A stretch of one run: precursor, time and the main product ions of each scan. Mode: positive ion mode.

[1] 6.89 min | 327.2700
Peak	Mass	Relative intensity %
1	52.0475	3
2	77.0056	36
3	95.0160	100
4	118.0311	4
5	259.0481	4
6	310.3101	8
7	327.2741	30

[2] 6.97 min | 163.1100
Peak	Mass	Relative intensity %
1	71.9296	3
2	72.9374	26
3	89.9399	3
4	90.9477	8
5	100.0243	9
6	105.0338	6
7	112.9669	5
8	113.9638	100
9	121.9568	4
10	123.0804	7
11	131.9743	28
12	135.0806	4
13	135.1170	4
14	140.9725	8
15	154.9906	3
16	163.1119	41

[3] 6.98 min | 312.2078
Peak	Mass	Relative intensity %
1	57.0702	5
2	64.0379	4
3	84.9598	19
4	134.8621	5
5	147.0812	9
6	156.9514	5
7	163.1123	8
8	164.8205	5
9	174.9001	20
10	192.9109	19
11	220.9066	7
12	241.1227	68
13	247.9030	5
14	248.9004	55
15	256.1450	9
16	266.9124	20
17	290.3445	5
18	297.1848	100
19	312.2095	10

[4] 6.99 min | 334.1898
Peak	Mass	Relative intensity %
1	91.0543	8
2	156.0522	6
3	157.1545	7
4	179.2332	7
5	204.1635	7
6	240.7725	7
7	319.1671	81
8	334.1884	100

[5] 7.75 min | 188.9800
Peak	Mass	Relative intensity %
1	86.0228	38
2	107.0604	44
3	118.9493	100
4	119.9570	81
5	120.9653	61
6	148.0866	95
7	149.0950	44
8	152.9322	48
9	153.8529	44
10	170.9963	49
11	172.0879	78

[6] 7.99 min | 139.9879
Peak	Mass	Relative intensity %
1	56.9653	2
2	57.9353	15
3	74.0967	7
4	98.9613	9
5	116.9720	100
6	139.9880	6

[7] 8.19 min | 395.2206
Peak	Mass	Relative intensity %
1	116.9718	39
2	116.9843	15
3	131.0005	29
4	145.0154	11
5	157.0154	9
6	158.9952	45
7	170.9948	11
8	173.0108	69
9	174.9901	81
10	177.0055	27
11	181.0525	9
12	185.0105	27
13	187.0255	15
14	189.0058	68
15	191.0208	26
16	195.0678	13
17	203.0206	9
18	209.0844	9
19	213.0412	9
20	313.1677	58
21	331.1777	100
22	349.1892	38

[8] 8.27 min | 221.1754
Peak	Mass	Relative intensity %
1	52.0356	5
2	72.9373	6
3	81.0187	30
4	90.9767	6
5	94.0263	21
6	113.9639	11
7	132.9309	5
8	138.9592	34
9	153.9809	11
10	156.9697	100
11	162.1833	5
12	175.9623	5
13	179.9854	8
14	198.9777	11

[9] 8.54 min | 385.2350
Peak	Mass	Relative intensity %
1	86.0965	5
2	123.8397	4
3	184.0732	38
4	264.2689	26
5	287.1256	7
6	355.6893	5
7	385.2351	100

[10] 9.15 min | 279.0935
Peak	Mass	Relative intensity %
1	149.0228	7
2	169.1384	5
3	208.7759	6
4	219.0576	12
5	279.0937	100

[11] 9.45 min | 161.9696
Peak	Mass	Relative intensity %
1	56.0091	38
2	60.0812	52
3	62.0232	49
4	67.0545	53
5	105.0335	97
6	119.9573	100
7	139.0677	55
8	141.0048	54

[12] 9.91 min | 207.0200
Peak	Mass	Relative intensity %
1	115.9641	100
2	116.9726	4
3	133.9746	21
4	156.9910	4
5	165.9911	9
6	184.0016	11

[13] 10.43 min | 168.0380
Peak	Mass	Relative intensity %
1	84.9461	3
2	84.9598	11
3	86.9413	12
4	104.9518	12
5	107.0855	3
6	117.9595	100
7	118.9675	28
8	125.9713	2
9	126.0666	5
10	126.0770	3
11	127.9673	9
12	135.9700	22
13	150.9574	4

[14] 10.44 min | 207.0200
Peak	Mass	Relative intensity %
1	115.9641	100
2	116.9727	4
3	133.9746	23
4	156.9906	4
5	165.9909	9
6	184.0016	11

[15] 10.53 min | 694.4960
Peak	Mass	Relative intensity %
1	57.0704	12
2	91.1090	5
3	113.0425	5
4	243.2802	6
5	264.9326	6
6	327.0784	12
7	335.2176	8
8	367.9815	7
9	383.1396	27
10	439.2040	35
11	480.1993	7
12	495.2654	100
13	521.7194	6
14	533.8611	8
15	543.5770	7
16	551.3281	35
17	607.3909	29

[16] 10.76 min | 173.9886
Peak	Mass	Relative intensity %
1	56.0094	18
2	118.9674	100
3	127.9206	19
4	132.0813	94
5	146.1068	20

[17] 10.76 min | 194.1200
Peak	Mass	Relative intensity %
1	53.0618	4
2	58.0655	13
3	63.9842	5
4	80.0410	5
5	80.0764	6
6	87.9771	8
7	113.9791	6
8	135.0441	68
9	135.0540	10
10	148.9761	6
11	172.9763	5
12	194.1168	100

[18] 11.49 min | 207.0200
Peak	Mass	Relative intensity %
1	84.9459	2
2	115.9642	100
3	116.9727	4
4	133.9747	24
5	156.9906	4
6	165.9910	8
7	184.0018	12

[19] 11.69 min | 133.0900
Peak	Mass	Relative intensity %
1	64.9276	18
2	79.9968	2
3	89.0020	100
4	89.0598	28
5	90.0007	19
6	98.0073	43
7	99.0060	8
8	101.0115	3
9	117.9596	19
10	118.9674	4
11	123.9641	17

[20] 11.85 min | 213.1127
Peak	Mass	Relative intensity %
1	88.0758	3
2	115.9639	5
3	117.9596	35
4	121.9567	100
5	122.9641	5
6	131.9297	5
7	135.9701	8
8	139.9674	23
9	148.9439	3
10	149.9402	8
11	162.9830	4
12	171.9836	6
13	189.9942	13
14	208.8833	6
15	213.1140	40

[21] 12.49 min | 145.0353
Peak	Mass	Relative intensity %
1	55.9349	3
2	62.9295	13
3	84.9598	16
4	90.9477	2
5	97.0077	6
6	103.9557	10
7	104.0086	4
8	116.9518	3
9	118.9675	9
10	121.9662	77
11	122.0193	100
12	126.9554	4

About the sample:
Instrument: Q Exactive
Study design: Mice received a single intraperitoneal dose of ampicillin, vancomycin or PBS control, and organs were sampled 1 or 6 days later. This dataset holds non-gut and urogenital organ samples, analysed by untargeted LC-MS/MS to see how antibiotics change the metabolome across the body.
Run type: blank
Data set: ABX 3D Mouse Plates 22-28
